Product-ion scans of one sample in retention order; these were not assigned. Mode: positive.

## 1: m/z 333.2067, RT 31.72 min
119.089 <50%>  189.204 <65%>  217.148 <51%>  254.754 <55%>  257.140 <71%>  259.174 <64%>  260.091 <53%>  265.145 <57%>  266.148 <51%>  277.163 <58%>  292.994 <50%>  309.161 <54%>  329.186 <53%>  333.208 <100%>

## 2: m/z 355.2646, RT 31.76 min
133.103 <38%>  155.115 <40%>  158.975 <37%>  159.110 <35%>  187.145 <38%>  226.039 <37%>  247.172 <43%>  265.030 <43%>  301.286 <43%>  319.671 <41%>  321.141 <36%>  337.033 <38%>  343.660 <44%>  355.264 <100%>

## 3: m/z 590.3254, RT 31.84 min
171.101 <37%>  221.154 <42%>  241.781 <37%>  274.070 <40%>  400.243 <39%>  414.267 <41%>  455.188 <37%>  490.278 <37%>  516.242 <42%>  531.244 <53%>  578.390 <37%>  583.191 <43%>  583.287 <42%>  590.317 <100%>

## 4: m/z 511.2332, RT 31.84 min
259.118 <16%>  285.074 <10%>  342.203 <11%>  355.262 <10%>  362.146 <11%>  376.846 <11%>  413.264 <100%>  414.263 <33%>  415.260 <16%>  427.487 <10%>  431.216 <10%>  431.284 <10%>  473.271 <10%>  509.305 <11%>

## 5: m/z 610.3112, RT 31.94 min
136.926 <39%>  201.167 <36%>  413.262 <42%>  452.299 <34%>  467.294 <32%>  483.243 <65%>  520.333 <33%>  542.324 <100%>  543.320 <37%>  564.307 <35%>  569.268 <32%>  575.781 <32%>  586.784 <36%>  607.824 <34%>

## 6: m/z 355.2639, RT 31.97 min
121.095 <70%>  125.136 <70%>  172.966 <81%>  182.117 <74%>  235.069 <85%>  235.200 <66%>  241.200 <72%>  254.205 <70%>  301.127 <69%>  308.916 <66%>  321.184 <95%>  338.890 <65%>  353.182 <68%>  355.260 <100%>

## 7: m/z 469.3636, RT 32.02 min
117.069 <30%>  141.020 <30%>  159.118 <28%>  229.055 <30%>  235.137 <32%>  236.144 <27%>  325.277 <27%>  374.673 <37%>  386.230 <27%>  397.269 <36%>  416.776 <30%>  467.272 <48%>  467.523 <29%>  469.363 <100%>

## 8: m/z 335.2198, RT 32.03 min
121.103 <11%>  131.081 <11%>  136.932 <11%>  137.128 <11%>  165.049 <12%>  194.010 <11%>  197.130 <11%>  280.147 <12%>  289.162 <12%>  297.073 <14%>  298.239 <11%>  327.228 <12%>  331.099 <11%>  335.220 <100%>

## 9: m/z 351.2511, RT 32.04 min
104.114 <30%>  184.075 <33%>  187.151 <30%>  245.160 <37%>  261.220 <100%>  264.272 <53%>  267.136 <34%>  305.161 <33%>  325.116 <31%>  325.145 <31%>  328.149 <34%>  349.190 <34%>  349.234 <35%>  351.252 <67%>

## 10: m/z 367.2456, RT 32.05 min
236.988 <17%>  237.999 <15%>  279.073 <15%>  289.163 <16%>  307.151 <16%>  308.330 <18%>  311.101 <18%>  325.156 <17%>  336.701 <15%>  346.062 <16%>  349.173 <19%>  349.273 <17%>  359.070 <16%>  367.244 <100%>

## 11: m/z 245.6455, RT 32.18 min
102.021 <67%>  116.032 <66%>  133.103 <99%>  135.044 <70%>  168.087 <63%>  170.078 <71%>  181.120 <70%>  188.093 <63%>  212.156 <82%>  214.109 <66%>  225.133 <95%>  234.137 <100%>  237.132 <64%>  243.137 <67%>

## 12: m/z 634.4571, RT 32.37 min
339.278 <38%>  357.274 <100%>  358.285 <39%>  403.771 <42%>  412.271 <88%>  413.277 <41%>  415.283 <41%>  421.277 <52%>  421.783 <61%>  431.245 <42%>  432.245 <44%>  449.260 <55%>  606.439 <48%>  631.413 <43%>

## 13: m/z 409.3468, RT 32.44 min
95.087 <47%>  109.101 <60%>  161.140 <42%>  173.027 <43%>  173.149 <41%>  205.195 <40%>  221.110 <40%>  230.036 <41%>  304.150 <44%>  313.268 <72%>  357.275 <100%>  389.335 <60%>  403.279 <63%>  407.240 <53%>

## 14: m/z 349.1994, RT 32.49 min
149.061 <13%>  153.946 <13%>  160.113 <13%>  172.123 <13%>  178.119 <12%>  208.108 <12%>  225.182 <12%>  242.134 <11%>  264.122 <11%>  273.103 <11%>  283.103 <11%>  302.903 <11%>  319.671 <15%>  349.199 <100%>

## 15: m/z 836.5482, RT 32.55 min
104.106 <42%>  393.260 <96%>  419.248 <42%>  423.325 <63%>  441.314 <42%>  484.274 <56%>  511.362 <43%>  526.381 <40%>  570.266 <40%>  651.538 <76%>  652.546 <100%>  652.804 <44%>  653.652 <43%>  834.448 <48%>

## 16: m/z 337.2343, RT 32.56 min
123.042 <24%>  170.091 <18%>  247.153 <31%>  256.159 <28%>  275.180 <20%>  277.723 <21%>  287.197 <18%>  298.177 <18%>  306.190 <83%>  306.683 <41%>  307.187 <31%>  319.228 <36%>  335.227 <24%>  337.235 <100%>

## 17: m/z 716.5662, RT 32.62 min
85.057 <36%>  145.095 <37%>  184.073 <68%>  197.127 <36%>  199.170 <37%>  252.262 <100%>  254.202 <37%>  282.285 <42%>  353.258 <43%>  478.341 <38%>  491.825 <42%>  537.498 <46%>  552.308 <40%>  555.481 <43%>

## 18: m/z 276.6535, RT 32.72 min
97.988 <70%>  128.046 <75%>  136.930 <70%>  176.076 <67%>  180.962 <100%>  187.128 <74%>  190.939 <67%>  230.977 <77%>  231.794 <85%>  236.049 <84%>  254.065 <88%>  254.145 <81%>  255.150 <78%>  263.162 <69%>

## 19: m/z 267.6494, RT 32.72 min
118.924 <26%>  136.929 <100%>  141.077 <26%>  154.941 <39%>  161.080 <40%>  174.959 <32%>  176.116 <26%>  176.982 <26%>  210.968 <36%>  245.138 <31%>  248.107 <34%>  256.133 <29%>  259.139 <30%>  260.158 <27%>

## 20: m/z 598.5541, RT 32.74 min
154.128 <14%>  161.126 <20%>  200.164 <84%>  201.160 <17%>  298.252 <14%>  313.268 <16%>  382.378 <16%>  383.362 <16%>  429.183 <16%>  456.432 <18%>  553.269 <16%>  553.296 <20%>  595.313 <15%>  598.553 <100%>

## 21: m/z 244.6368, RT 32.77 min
69.007 <30%>  112.017 <33%>  136.932 <64%>  184.089 <31%>  185.072 <33%>  194.991 <36%>  198.133 <31%>  199.072 <33%>  203.110 <38%>  203.137 <36%>  209.119 <44%>  212.140 <30%>  232.052 <35%>  233.129 <100%>

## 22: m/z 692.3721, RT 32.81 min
184.068 <11%>  213.164 <9%>  214.117 <10%>  311.223 <9%>  336.177 <10%>  447.241 <15%>  455.247 <12%>  551.266 <10%>  579.299 <11%>  612.625 <12%>  615.280 <9%>  627.294 <9%>  667.314 <9%>  692.372 <100%>

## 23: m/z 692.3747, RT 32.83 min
217.242 <10%>  241.194 <9%>  271.200 <12%>  281.233 <9%>  327.198 <9%>  340.333 <9%>  393.267 <9%>  424.336 <10%>  520.189 <10%>  524.293 <9%>  549.326 <12%>  688.395 <12%>  689.435 <13%>  692.372 <100%>

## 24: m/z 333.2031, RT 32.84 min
165.159 <44%>  177.160 <48%>  240.146 <86%>  250.173 <46%>  258.152 <49%>  261.161 <44%>  269.151 <45%>  270.172 <47%>  277.169 <51%>  279.167 <52%>  304.167 <54%>  313.140 <73%>  331.188 <69%>  333.205 <100%>

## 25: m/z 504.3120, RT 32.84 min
109.107 <70%>  195.005 <94%>  336.766 <95%>  359.872 <84%>  363.280 <100%>  391.259 <70%>  431.183 <98%>  444.761 <72%>  449.361 <73%>  467.298 <80%>  474.790 <75%>  501.353 <72%>  502.308 <86%>  502.430 <73%>

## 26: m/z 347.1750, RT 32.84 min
123.045 <19%>  150.092 <19%>  154.032 <22%>  175.046 <22%>  255.128 <20%>  305.122 <21%>  305.188 <20%>  305.719 <19%>  306.119 <22%>  314.752 <40%>  324.134 <19%>  331.236 <38%>  345.198 <19%>  347.174 <100%>

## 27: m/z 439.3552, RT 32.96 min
149.133 <74%>  160.125 <69%>  184.073 <71%>  192.186 <46%>  205.188 <61%>  217.198 <64%>  247.019 <47%>  380.670 <44%>  412.747 <63%>  421.866 <50%>  423.329 <63%>  431.250 <61%>  431.287 <61%>  437.199 <100%>

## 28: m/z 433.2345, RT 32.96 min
156.110 <41%>  192.185 <47%>  194.994 <57%>  221.041 <39%>  226.949 <51%>  313.265 <46%>  317.113 <40%>  373.200 <38%>  377.765 <100%>  384.189 <37%>  416.236 <42%>  431.249 <44%>  431.281 <45%>  431.398 <37%>

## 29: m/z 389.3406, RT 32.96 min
98.983 <67%>  194.037 <68%>  299.160 <71%>  301.251 <67%>  352.222 <79%>  357.259 <80%>  359.284 <70%>  369.246 <79%>  370.324 <70%>  371.059 <88%>  371.255 <71%>  380.274 <71%>  381.225 <75%>  389.344 <100%>

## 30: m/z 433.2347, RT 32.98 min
120.993 <25%>  149.092 <24%>  165.090 <24%>  307.154 <27%>  313.272 <53%>  340.216 <27%>  390.143 <25%>  391.736 <28%>  397.189 <26%>  413.822 <29%>  414.234 <28%>  422.245 <30%>  431.274 <25%>  433.233 <100%>

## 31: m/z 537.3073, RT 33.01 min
179.150 <31%>  184.168 <41%>  186.082 <36%>  210.116 <56%>  275.203 <35%>  348.915 <35%>  456.894 <35%>  495.316 <54%>  495.346 <100%>  496.320 <45%>  497.938 <35%>  526.745 <31%>  534.235 <34%>  537.302 <97%>

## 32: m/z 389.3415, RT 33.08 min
105.076 <37%>  138.065 <39%>  191.145 <35%>  203.098 <35%>  321.226 <36%>  327.209 <38%>  343.122 <36%>  345.680 <37%>  350.686 <39%>  350.727 <40%>  355.764 <36%>  356.736 <37%>  371.270 <100%>  372.097 <39%>

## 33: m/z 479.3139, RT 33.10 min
135.112 <53%>  146.990 <29%>  149.097 <38%>  149.133 <27%>  228.163 <30%>  251.010 <27%>  308.293 <51%>  339.291 <44%>  448.745 <29%>  459.269 <30%>  476.263 <41%>  477.258 <27%>  477.715 <27%>  479.310 <100%>

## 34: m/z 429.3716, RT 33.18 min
149.051 <50%>  163.106 <79%>  165.089 <100%>  177.049 <90%>  199.145 <51%>  256.060 <60%>  342.178 <50%>  343.057 <54%>  391.352 <55%>  392.248 <50%>  409.212 <57%>  411.314 <88%>  415.300 <56%>  427.307 <50%>

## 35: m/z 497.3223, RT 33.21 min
101.015 <53%>  136.934 <78%>  184.072 <81%>  313.273 <68%>  322.136 <53%>  355.367 <53%>  381.959 <54%>  383.102 <52%>  473.431 <52%>  485.308 <73%>  486.829 <58%>  490.279 <50%>  494.816 <82%>  495.302 <100%>

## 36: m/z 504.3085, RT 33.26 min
137.128 <54%>  156.082 <47%>  195.000 <89%>  279.286 <50%>  366.062 <62%>  377.758 <49%>  381.737 <52%>  435.061 <47%>  437.200 <45%>  438.273 <45%>  448.864 <64%>  500.787 <51%>  501.401 <46%>  502.289 <100%>

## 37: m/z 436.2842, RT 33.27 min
191.179 <59%>  197.138 <52%>  199.153 <58%>  239.178 <60%>  257.223 <59%>  337.110 <59%>  339.289 <63%>  357.247 <62%>  393.314 <70%>  394.776 <53%>  411.002 <83%>  413.292 <82%>  425.324 <57%>  433.238 <100%>

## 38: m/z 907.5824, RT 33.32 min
265.121 <8%>  313.273 <54%>  314.281 <15%>  314.318 <8%>  366.287 <8%>  436.295 <12%>  437.205 <15%>  454.291 <100%>  455.300 <32%>  475.216 <9%>  476.276 <14%>  643.363 <9%>  787.583 <8%>  907.584 <33%>

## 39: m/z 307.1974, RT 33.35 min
137.102 <82%>  217.142 <90%>  220.091 <87%>  220.135 <85%>  222.119 <100%>  246.154 <82%>  248.141 <84%>  257.146 <85%>  265.147 <82%>  273.192 <96%>  294.221 <81%>  295.687 <87%>  298.691 <91%>  298.981 <81%>

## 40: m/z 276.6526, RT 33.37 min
109.100 <75%>  118.918 <81%>  136.932 <100%>  149.132 <73%>  200.889 <81%>  234.064 <71%>  239.237 <71%>  247.116 <72%>  252.973 <75%>  255.109 <71%>  256.138 <75%>  258.874 <71%>  263.118 <75%>  267.763 <69%>

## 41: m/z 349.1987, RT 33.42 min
119.087 <14%>  121.107 <13%>  149.131 <12%>  184.072 <11%>  218.939 <12%>  227.147 <11%>  243.097 <14%>  258.081 <12%>  258.107 <13%>  263.169 <15%>  295.693 <12%>  300.151 <12%>  347.223 <15%>  349.197 <100%>

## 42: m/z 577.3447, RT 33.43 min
104.107 <87%>  159.000 <52%>  173.136 <47%>  221.122 <45%>  257.188 <45%>  313.265 <75%>  339.692 <46%>  383.176 <47%>  408.757 <46%>  437.198 <49%>  475.218 <45%>  479.782 <46%>  574.326 <61%>  575.332 <100%>

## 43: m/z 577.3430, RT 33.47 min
104.105 <100%>  162.945 <77%>  193.083 <55%>  198.968 <74%>  227.135 <56%>  231.089 <58%>  277.153 <61%>  405.795 <53%>  437.201 <72%>  445.229 <55%>  496.342 <79%>  510.350 <54%>  531.232 <53%>  552.855 <56%>

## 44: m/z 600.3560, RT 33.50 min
111.053 <16%>  457.771 <18%>  529.290 <16%>  552.249 <19%>  559.328 <24%>  560.331 <45%>  577.340 <100%>  577.437 <17%>  578.348 <41%>  595.346 <40%>  595.440 <22%>  596.340 <28%>  597.388 <17%>  597.502 <19%>

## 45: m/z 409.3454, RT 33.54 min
96.079 <77%>  96.093 <80%>  119.906 <70%>  121.098 <69%>  122.096 <90%>  138.082 <67%>  155.012 <100%>  215.210 <77%>  272.249 <70%>  303.807 <69%>  313.276 <67%>  391.720 <69%>  396.774 <84%>  406.774 <70%>

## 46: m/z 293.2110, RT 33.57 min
93.070 <25%>  131.031 <33%>  143.975 <27%>  173.129 <25%>  176.962 <25%>  180.957 <25%>  181.152 <26%>  192.959 <25%>  244.006 <27%>  275.197 <26%>  281.140 <28%>  281.197 <25%>  291.153 <27%>  293.211 <100%>

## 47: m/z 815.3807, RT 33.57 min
104.106 <74%>  184.073 <54%>  203.016 <42%>  348.259 <43%>  361.023 <56%>  377.043 <51%>  459.247 <61%>  518.332 <77%>  575.754 <46%>  578.305 <55%>  790.926 <39%>  812.464 <45%>  813.676 <59%>  815.392 <100%>

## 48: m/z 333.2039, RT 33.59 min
137.061 <14%>  171.122 <14%>  203.223 <14%>  224.151 <15%>  277.153 <15%>  277.292 <16%>  289.685 <14%>  299.160 <14%>  299.218 <14%>  308.700 <15%>  313.194 <21%>  313.230 <18%>  315.190 <14%>  333.205 <100%>

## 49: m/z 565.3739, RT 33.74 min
97.100 <52%>  158.907 <52%>  298.995 <45%>  342.667 <48%>  389.378 <48%>  459.342 <52%>  481.256 <60%>  483.294 <46%>  510.354 <46%>  516.315 <48%>  562.306 <64%>  563.281 <79%>  563.353 <64%>  565.371 <100%>

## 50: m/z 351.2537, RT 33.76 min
119.087 <27%>  184.068 <100%>  191.096 <28%>  239.030 <30%>  260.193 <33%>  263.162 <31%>  264.278 <46%>  280.270 <29%>  282.919 <29%>  309.104 <34%>  309.164 <28%>  318.144 <35%>  332.209 <30%>  349.206 <47%>

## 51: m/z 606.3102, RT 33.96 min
127.871 <60%>  169.061 <61%>  206.113 <58%>  340.290 <56%>  439.277 <64%>  501.211 <100%>  514.857 <62%>  575.067 <61%>  581.278 <63%>  596.841 <62%>  600.929 <66%>  604.052 <70%>  604.303 <91%>  606.313 <72%>

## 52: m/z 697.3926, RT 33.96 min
172.995 <63%>  215.180 <53%>  259.033 <86%>  322.218 <64%>  391.224 <62%>  403.176 <62%>  445.768 <53%>  468.331 <54%>  481.037 <57%>  523.224 <55%>  531.296 <55%>  602.314 <53%>  694.375 <62%>  695.369 <100%>

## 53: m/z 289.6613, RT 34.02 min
82.096 <56%>  124.079 <46%>  133.101 <69%>  145.096 <45%>  161.128 <49%>  173.126 <45%>  230.147 <53%>  244.130 <51%>  247.062 <53%>  264.076 <44%>  268.157 <50%>  269.053 <100%>  278.124 <48%>  286.981 <70%>

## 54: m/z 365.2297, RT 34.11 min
105.997 <58%>  200.021 <57%>  211.136 <59%>  226.949 <100%>  302.094 <54%>  314.145 <59%>  314.759 <72%>  320.194 <58%>  321.134 <68%>  322.239 <64%>  345.699 <57%>  362.658 <57%>  363.232 <71%>  365.235 <77%>

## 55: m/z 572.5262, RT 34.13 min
109.103 <30%>  124.044 <31%>  152.074 <28%>  155.009 <46%>  195.189 <31%>  213.164 <32%>  282.278 <38%>  313.274 <100%>  313.302 <67%>  342.667 <29%>  410.806 <31%>  426.346 <30%>  569.226 <30%>  569.301 <36%>

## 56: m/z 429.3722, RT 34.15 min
137.093 <29%>  159.123 <30%>  165.092 <100%>  236.263 <32%>  313.276 <32%>  343.264 <29%>  355.311 <31%>  376.707 <32%>  408.399 <32%>  410.292 <32%>  427.081 <30%>  427.253 <47%>  427.267 <44%>  429.376 <97%>

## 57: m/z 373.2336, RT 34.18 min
98.067 <49%>  149.094 <53%>  175.125 <51%>  205.155 <55%>  226.153 <57%>  273.211 <68%>  286.173 <50%>  315.716 <50%>  324.707 <52%>  329.201 <56%>  331.051 <75%>  343.197 <47%>  348.697 <50%>  371.271 <100%>

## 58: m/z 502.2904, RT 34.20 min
147.079 <32%>  192.104 <34%>  312.130 <34%>  314.742 <44%>  339.285 <39%>  352.118 <33%>  439.711 <46%>  445.698 <33%>  460.239 <34%>  463.281 <32%>  476.227 <33%>  476.335 <34%>  500.292 <46%>  502.283 <100%>

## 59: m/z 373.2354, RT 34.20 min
89.956 <44%>  151.151 <56%>  158.998 <43%>  174.153 <44%>  260.204 <53%>  293.148 <45%>  307.196 <45%>  307.264 <48%>  335.189 <45%>  347.051 <53%>  351.741 <44%>  359.292 <51%>  371.238 <57%>  373.233 <100%>

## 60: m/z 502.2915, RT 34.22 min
160.088 <15%>  195.001 <33%>  247.116 <16%>  284.272 <20%>  286.103 <18%>  291.143 <15%>  327.292 <15%>  374.657 <17%>  379.267 <16%>  479.778 <18%>  499.342 <18%>  499.372 <22%>  499.973 <21%>  502.290 <100%>

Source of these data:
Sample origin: Mus musculus
MS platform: maXis
Material: feces
Project: Autism MIA mouse model 20140808
Tags: proteomics
